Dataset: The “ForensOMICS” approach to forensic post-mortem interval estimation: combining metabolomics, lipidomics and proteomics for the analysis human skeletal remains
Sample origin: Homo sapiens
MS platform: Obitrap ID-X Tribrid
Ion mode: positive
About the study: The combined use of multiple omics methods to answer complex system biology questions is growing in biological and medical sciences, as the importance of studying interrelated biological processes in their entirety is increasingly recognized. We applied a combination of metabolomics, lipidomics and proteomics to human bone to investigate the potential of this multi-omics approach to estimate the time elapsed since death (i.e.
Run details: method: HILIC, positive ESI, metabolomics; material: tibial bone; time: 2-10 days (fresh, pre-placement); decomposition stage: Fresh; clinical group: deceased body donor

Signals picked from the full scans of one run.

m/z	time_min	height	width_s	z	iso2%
409.1831	3.62	1.1e5	5	-	-
365.1570	3.62	7.9e4	8	-	-
465.1949	3.62	7.9e4	3	-	-
336.1524	3.62	7.6e4	6	-	-
480.2060	3.62	7.4e4	6	-	-
443.3359	3.62	7.1e4	10	-	-
243.1697	3.62	7.1e4	5	-	-
420.1850	3.62	6.3e4	5	-	-
358.2078	3.62	6.2e4	13	-	-
451.1794	3.62	6.1e4	3	-	-
506.2594	3.62	6.0e4	5	-	-
251.0996	3.63	2.6e5	5	-	-
305.1563	3.63	1.9e5	9	-	-
217.1043	3.63	9.1e4	9	-	-
186.0756	3.63	5.9e4	9	-	-
323.1689	3.63	5.9e4	5	-	-
289.1863	3.64	2.2e5	6	-	-
281.1237	3.64	1.4e5	5	-	-
232.1367	3.64	9.0e4	6	-	-
475.3245	3.64	8.2e4	5	-	-
321.1526	3.65	4.0e5	6	1	-
226.0680	3.65	1.3e5	6	-	-
514.8183	3.65	1.3e5	7	-	-
290.1104	3.67	2.1e5	5	1	-
571.8531	3.67	1.6e5	7	-	-
219.9884	3.67	1.4e5	7	-	-
236.1004	3.67	7.5e4	8	-	-
237.9988	3.67	7.3e4	6	-	-
191.9935	3.67	7.2e4	5	-	-
300.1546	3.68	1.8e5	8	1	-
322.1367	3.68	1.8e5	6	-	-
268.1284	3.68	1.4e5	7	-	-
126.0658	3.68	9.3e4	4	-	-
269.0890	3.68	7.5e4	5	-	-
202.9619	3.68	6.9e4	7	-	-
215.1748	3.69	2.2e5	5	-	-
167.0787	3.69	1.3e5	8	-	-
266.1108	3.69	1.2e5	7	-	-
217.1541	3.69	1.1e5	5	-	-
262.1156	3.69	8.7e4	11	-	-
